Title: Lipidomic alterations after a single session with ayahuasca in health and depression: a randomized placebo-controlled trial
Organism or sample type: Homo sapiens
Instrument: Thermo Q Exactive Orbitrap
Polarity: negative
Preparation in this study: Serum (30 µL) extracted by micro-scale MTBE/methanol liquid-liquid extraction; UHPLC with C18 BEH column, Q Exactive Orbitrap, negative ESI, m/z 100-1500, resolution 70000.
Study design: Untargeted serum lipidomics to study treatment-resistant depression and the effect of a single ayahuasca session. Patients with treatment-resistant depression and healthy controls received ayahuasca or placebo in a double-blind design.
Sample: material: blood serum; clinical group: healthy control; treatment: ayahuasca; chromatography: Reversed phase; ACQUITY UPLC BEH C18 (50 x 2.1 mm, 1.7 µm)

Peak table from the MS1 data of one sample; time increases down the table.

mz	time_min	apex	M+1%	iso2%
444.8636	4.16	1.1e5	-	-
172.9501	4.16	8.1e4	-	-
365.8885	4.18	2.3e5	-	-
140.9733	4.18	1.2e5	-	-
367.8856	4.18	9.3e4	-	-
567.2245	4.18	8.6e4	-	-
173.0454	4.19	9.9e4	-	-
389.1816	4.20	9.1e4	-	-
140.9862	4.21	1.0e5	-	-
396.1459	4.23	8.7e4	-	-
418.9129	4.25	8.8e4	-	-
146.9598	4.26	1.7e5	-	-
231.9435	4.26	1.0e5	-	-
147.0132	4.26	9.0e4	-	-
140.9128	4.27	1.7e5	-	-
332.8838	4.27	1.1e5	-	-
136.9360	4.27	8.0e4	-	-
300.9121	4.29	8.4e4	-	-
183.0046	4.29	8.0e4	-	-
125.8999	4.30	1.1e5	-	-
221.0665	4.31	1.1e5	-	-
141.0113	4.33	2.6e5	-	-
406.9360	4.33	1.1e5	-	-
178.0954	4.33	1.0e5	-	-
259.1187	4.33	8.3e4	-	-
316.9249	4.34	1.2e5	-	-
300.0810	4.34	1.1e5	-	-
194.9399	4.34	1.0e5	-	-
375.1659	4.34	9.5e4	-	-
165.0408	4.34	9.1e4	-	-
188.9718	4.34	8.7e4	-	-
331.2642	4.36	2.8e5	-	-
349.2360	4.36	1.2e5	-	-
327.2538	4.36	1.0e5	-	-
153.0920	4.36	8.3e4	-	-
603.2444	4.36	8.2e4	-	-
329.1605	4.37	8.5e4	-	-
521.2398	4.38	3.3e5	37	-
307.9930	4.38	2.8e5	-	-
419.2832	4.38	2.6e5	-	-
470.2866	4.38	2.3e5	-	-
423.2601	4.38	2.1e5	-	-
379.2248	4.38	1.3e5	-	-
597.2239	4.38	9.5e4	-	-
221.8002	4.38	9.1e4	-	-
293.9455	4.38	8.4e4	-	-
366.2259	4.38	8.1e4	-	-
278.0006	4.39	3.8e5	-	-
455.2136	4.39	2.8e5	-	-
257.1030	4.39	1.0e5	-	-
259.1552	4.39	8.9e4	-	-
505.2636	4.39	8.8e4	-	-
255.1236	4.39	8.3e4	-	-
283.1913	4.39	8.3e4	-	-
141.0112	4.41	3.1e5	-	-
445.2552	4.41	2.2e5	32	-
449.2761	4.41	1.6e5	-	-
687.5415	4.41	1.5e5	-	-
361.1869	4.41	9.2e4	-	-
357.1918	4.41	8.5e4	-	-
415.2333	4.41	8.2e4	-	-
452.2776	4.42	1.9e5	-	-
171.0662	4.42	9.1e4	-	-
353.9290	4.42	8.6e4	-	-
169.0169	4.42	8.4e4	-	-
229.0447	4.42	8.4e4	-	-
161.0455	4.43	1.0e5	-	-
116.0798	4.43	8.2e4	-	-
245.1030	4.43	8.0e4	-	-
328.9589	4.44	3.5e5	18	-
125.9001	4.44	1.5e5	-	-
199.0454	4.44	1.1e5	-	-
140.9734	4.45	1.3e5	-	-
376.9436	4.45	1.1e5	-	-
146.9597	4.47	1.6e5	-	-
141.0243	4.47	1.5e5	-	-
157.0355	4.47	8.6e4	-	-
318.0365	4.48	9.9e4	-	-
410.1622	4.48	9.7e4	-	-
163.0400	4.48	9.2e4	-	-
118.0411	4.48	8.8e4	-	-
358.9479	4.50	1.0e5	-	-
448.8463	4.50	8.7e4	-	-
508.8124	4.51	1.1e5	-	-
490.2498	4.51	9.2e4	-	-
221.8002	4.53	8.5e4	-	-
141.0112	4.55	3.1e5	-	-
139.0070	4.55	9.3e4	-	-
217.0170	4.56	1.2e5	-	-
173.0453	4.56	9.2e4	-	-
287.0446	4.56	8.9e4	-	-
123.0564	4.56	8.5e4	-	-
293.9452	4.58	8.5e4	-	-
365.2361	4.59	8.9e4	-	-
136.8630	4.59	8.8e4	-	-
428.9147	4.59	8.7e4	-	-
334.9927	4.59	8.4e4	-	-
283.2556	4.62	9.8e4	-	-
171.0200	4.64	9.3e4	-	-
122.0329	4.64	8.8e4	-	-
